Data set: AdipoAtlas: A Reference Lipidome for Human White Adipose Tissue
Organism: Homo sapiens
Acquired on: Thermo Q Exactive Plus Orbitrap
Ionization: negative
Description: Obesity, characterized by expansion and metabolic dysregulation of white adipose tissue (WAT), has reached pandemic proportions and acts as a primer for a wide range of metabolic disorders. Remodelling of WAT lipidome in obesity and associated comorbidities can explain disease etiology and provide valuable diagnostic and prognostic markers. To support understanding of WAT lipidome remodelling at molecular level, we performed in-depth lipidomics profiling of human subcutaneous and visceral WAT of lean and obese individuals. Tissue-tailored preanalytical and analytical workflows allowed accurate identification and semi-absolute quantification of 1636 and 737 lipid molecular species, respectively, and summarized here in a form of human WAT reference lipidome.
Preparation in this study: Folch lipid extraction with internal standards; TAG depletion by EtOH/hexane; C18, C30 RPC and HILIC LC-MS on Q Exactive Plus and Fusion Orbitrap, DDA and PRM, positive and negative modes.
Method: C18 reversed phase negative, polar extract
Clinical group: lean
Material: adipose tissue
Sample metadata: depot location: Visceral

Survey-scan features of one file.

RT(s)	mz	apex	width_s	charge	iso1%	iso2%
1658	802.715	5.8e4	6	-	-	-
1658	420.796	4.6e4	11	-	-	-
1659	250.824	3.1e5	19	-	-	-
1659	166.841	2.8e5	17	-	-	-
1659	332.877	2.1e5	10	-	-	-
1659	197.868	1.6e5	15	-	-	-
1659	312.903	8.9e4	11	-	-	-
1659	118.966	8.8e4	13	-	-	-
1659	352.869	8.4e4	31	-	-	-
1659	656.784	6.3e4	9	-	-	-
1659	528.822	6.1e4	8	-	-	-
1659	330.838	5.9e4	23	-	-	-
1659	548.756	5.7e4	9	-	-	-
1659	530.822	5.1e4	7	-	-	-
1659	588.797	4.5e4	10	-	-	-
1659	412.841	5.6e5	10	-	-	-
1659	414.840	2.6e5	11	-	-	-
1659	458.839	2.0e5	8	-	-	-
1659	212.828	1.1e5	17	-	-	-
1659	221.025	1.0e5	17	-	-	-
1659	418.798	9.0e4	12	-	-	-
1659	482.827	8.3e4	12	-	-	-
1659	674.755	8.0e4	6	-	-	-
1659	717.755	5.8e4	7	-	-	-
1659	212.882	4.6e4	17	-	-	-
1659	723.772	4.3e4	12	-	-	-
1660	144.894	1.5e5	45	-	-	-
1660	460.835	1.1e5	8	1	19	64
1661	210.829	3.8e5	19	-	-	-
1661	226.918	2.6e5	32	-	-	-
1661	240.892	1.5e5	20	-	-	-
1661	396.868	1.0e5	10	-	-	-
1661	368.851	6.4e4	9	-	-	-
1661	657.783	6.1e4	8	-	-	-
1661	589.795	5.6e4	9	1	55	-
1661	616.743	4.9e4	8	-	-	-
1661	284.891	4.7e4	9	-	-	-
1661	765.710	4.7e4	7	-	-	-
1661	566.766	4.5e4	10	-	-	-
1661	328.881	5.0e5	11	1	7	60
1661	142.897	4.1e5	13	-	-	-
1661	114.939	1.7e5	11	-	-	-
1661	655.785	1.3e5	9	-	-	-
1661	593.814	1.2e5	22	-	-	-
1661	266.910	5.2e4	11	-	-	-
1661	320.849	4.3e4	11	-	-	-
1661	356.843	4.0e4	7	-	-	-
1662	176.869	3.7e5	16	-	-	-
1662	260.853	2.3e5	15	-	-	-
1662	525.826	2.2e5	13	1	47	42
1662	199.866	1.4e5	14	-	-	-
1662	587.797	1.3e5	8	-	-	-
1662	438.805	8.6e4	9	-	-	-
1662	189.838	5.7e4	10	-	-	-
1662	398.865	5.1e4	12	-	-	-
1662	785.742	5.0e4	8	-	-	-
1662	376.835	5.0e4	10	-	-	-
1662	567.764	4.9e4	10	-	-	-
1662	763.712	4.4e4	8	-	-	-
1662	227.820	4.4e4	22	-	-	-
1662	400.864	4.4e4	12	-	-	-
1662	216.863	1.0e6	16	-	-	-
1662	110.943	3.4e5	12	-	-	-
1662	238.894	3.2e5	19	-	-	-
1662	198.923	3.1e5	13	-	-	-
1662	156.930	2.6e5	12	1	18	67
1662	112.940	2.0e5	10	-	-	-
1662	168.838	1.8e5	20	-	-	-
1662	202.918	1.4e5	11	-	-	-
1662	457.839	1.3e5	11	-	-	-
1662	436.808	1.1e5	9	-	-	-
1662	354.844	7.0e4	9	-	-	-
1662	440.803	6.7e4	9	-	-	-
1662	697.723	6.1e4	5	-	-	-
1662	264.849	6.0e4	11	-	-	-
1662	568.763	4.3e4	7	-	-	-
1662	243.856	4.2e4	10	-	-	-
1662	695.724	4.1e4	9	-	-	-
1663	152.925	1.2e6	8	-	-	-
1663	154.933	4.3e5	12	-	-	-
1663	262.851	2.0e5	15	-	-	-
1663	200.920	1.9e5	12	-	-	-
1663	222.899	7.8e4	12	-	-	-
1663	553.788	7.2e4	6	-	-	-
1663	595.812	6.7e4	16	-	-	-
1663	459.837	6.2e4	8	-	-	-
1663	352.847	5.9e4	9	-	-	-
1663	105.936	5.6e4	31	-	-	-
1663	326.849	4.8e4	8	-	-	-
1663	241.858	4.7e4	15	-	-	-
1663	218.861	8.9e5	16	-	-	-
1663	282.883	4.3e5	19	1	8	44
1663	350.871	1.6e5	29	-	-	-
1663	288.840	1.1e5	24	-	-	-
1663	549.793	9.0e4	9	-	-	-
1663	191.861	7.5e4	17	-	-	-
1663	565.766	6.6e4	9	-	-	-
1663	374.837	4.6e4	13	-	-	-
1663	531.783	4.6e4	17	-	-	-
1663	378.833	4.0e4	8	-	-	-
